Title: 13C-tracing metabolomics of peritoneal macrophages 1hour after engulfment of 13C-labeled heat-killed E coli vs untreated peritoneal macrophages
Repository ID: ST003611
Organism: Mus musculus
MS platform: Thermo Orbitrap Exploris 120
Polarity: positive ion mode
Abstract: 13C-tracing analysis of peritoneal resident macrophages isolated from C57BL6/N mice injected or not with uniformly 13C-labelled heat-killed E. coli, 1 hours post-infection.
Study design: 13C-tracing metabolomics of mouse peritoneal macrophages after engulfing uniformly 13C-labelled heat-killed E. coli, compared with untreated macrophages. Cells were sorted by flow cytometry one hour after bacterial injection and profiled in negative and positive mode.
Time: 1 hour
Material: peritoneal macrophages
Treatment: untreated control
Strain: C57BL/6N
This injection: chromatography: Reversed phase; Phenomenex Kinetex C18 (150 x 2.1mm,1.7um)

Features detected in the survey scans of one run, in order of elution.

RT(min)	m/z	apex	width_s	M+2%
3.08	798.541	9.2e4	2	-
3.08	80.618	9.0e4	1	-
3.08	763.603	8.6e4	3	-
3.08	711.541	8.5e4	1	-
3.08	753.589	8.2e4	1	-
3.08	821.626	7.5e4	2	-
3.08	745.593	7.5e4	2	-
3.08	878.567	6.8e4	2	-
3.08	738.542	6.6e4	2	-
3.08	395.220	6.3e4	2	-
3.09	792.554	4.0e5	16	-
3.09	80.037	3.2e5	63	-
3.09	546.488	1.5e5	5	-
3.09	67.042	8.1e4	6	-
3.09	114.092	9.3e4	58	-
3.10	793.529	1.2e5	2	-
3.10	110.522	1.0e5	1	-
3.10	587.414	7.7e4	2	-
3.11	367.336	7.8e4	4	-
3.11	543.387	7.5e4	2	-
3.12	101.071	6.0e5	2	-
3.12	110.522	7.6e4	2	-
3.12	557.029	7.4e4	2	-
3.12	124.087	1.2e6	4	-
3.12	99.056	7.7e5	2	-
3.12	110.071	7.2e5	2	-
3.12	101.035	5.5e5	1	-
3.12	113.071	5.2e5	2	-
3.12	123.079	2.2e5	2	-
3.12	499.361	9.4e4	2	-
3.12	555.377	7.3e4	2	-
3.13	97.076	8.1e5	4	-
3.13	455.334	7.7e4	2	-
3.13	542.353	7.4e4	2	-
3.13	540.702	7.0e4	2	-
3.14	110.522	9.3e4	2	-
3.15	526.026	9.8e4	2	-
3.15	780.023	7.9e4	2	-
3.15	527.678	6.9e4	2	-
3.16	758.009	1.1e5	2	-
3.16	756.032	7.7e4	2	-
3.16	513.003	7.4e4	2	-
3.16	760.488	6.2e4	1	-
3.17	87.092	1.3e6	2	-
3.17	128.118	1.3e6	2	-
3.17	111.092	8.5e5	4	-
3.17	153.113	6.7e5	2	-
3.17	163.098	4.2e5	1	-
3.17	151.098	4.0e5	2	-
3.17	167.129	3.6e5	1	-
3.17	155.129	3.3e5	1	-
3.17	165.113	2.9e5	2	-
3.17	152.118	1.9e5	2	-
3.17	169.145	1.9e5	2	-
3.17	161.082	1.8e5	1	-
3.17	192.124	1.8e5	1	-
3.17	194.140	1.5e5	2	-
3.17	101.108	1.3e5	3	-
3.17	180.124	1.3e5	1	-
3.17	179.093	1.3e5	3	-
3.17	181.145	1.3e5	2	-
3.17	177.113	1.3e5	2	-
3.17	179.129	1.2e5	2	-
3.17	178.109	1.2e5	2	-
3.17	154.134	1.2e5	2	-
3.17	190.109	1.0e5	2	-
3.17	167.093	9.8e4	1	-
3.17	208.156	8.5e4	2	-
3.17	511.351	7.9e4	2	-
3.17	176.093	6.9e4	2	-
3.17	160.074	6.8e4	2	-
3.17	127.106	6.5e4	2	-
3.17	176.106	6.5e4	4	-
3.17	193.145	6.2e4	4	-
3.17	204.124	6.1e4	4	-
3.17	200.093	5.9e4	1	-
3.17	735.996	2.3e5	2	-
3.18	733.520	1.5e5	2	-
3.18	498.327	8.2e4	1	-
3.18	738.474	8.1e4	2	-
3.19	711.505	2.2e5	2	-
3.20	713.983	3.7e5	2	-
3.20	716.461	1.5e5	2	-
3.20	101.035	3.4e5	3	-
3.20	122.071	3.0e5	2	-
3.20	123.079	2.1e5	3	-
3.20	138.103	2.0e5	2	-
3.20	87.092	1.1e6	2	-
3.20	124.087	1.0e6	2	-
3.20	99.056	9.1e5	3	-
3.20	97.076	8.2e5	1	-
3.20	126.103	7.9e5	2	-
3.20	110.071	7.7e5	2	-
3.20	113.071	6.5e5	2	-
3.20	101.071	6.1e5	1	-
3.20	112.087	5.4e5	1	-
3.20	689.492	3.5e5	2	-
3.20	686.542	6.9e4	2	-
3.21	694.448	2.4e5	2	-
3.21	691.970	5.3e5	2	-
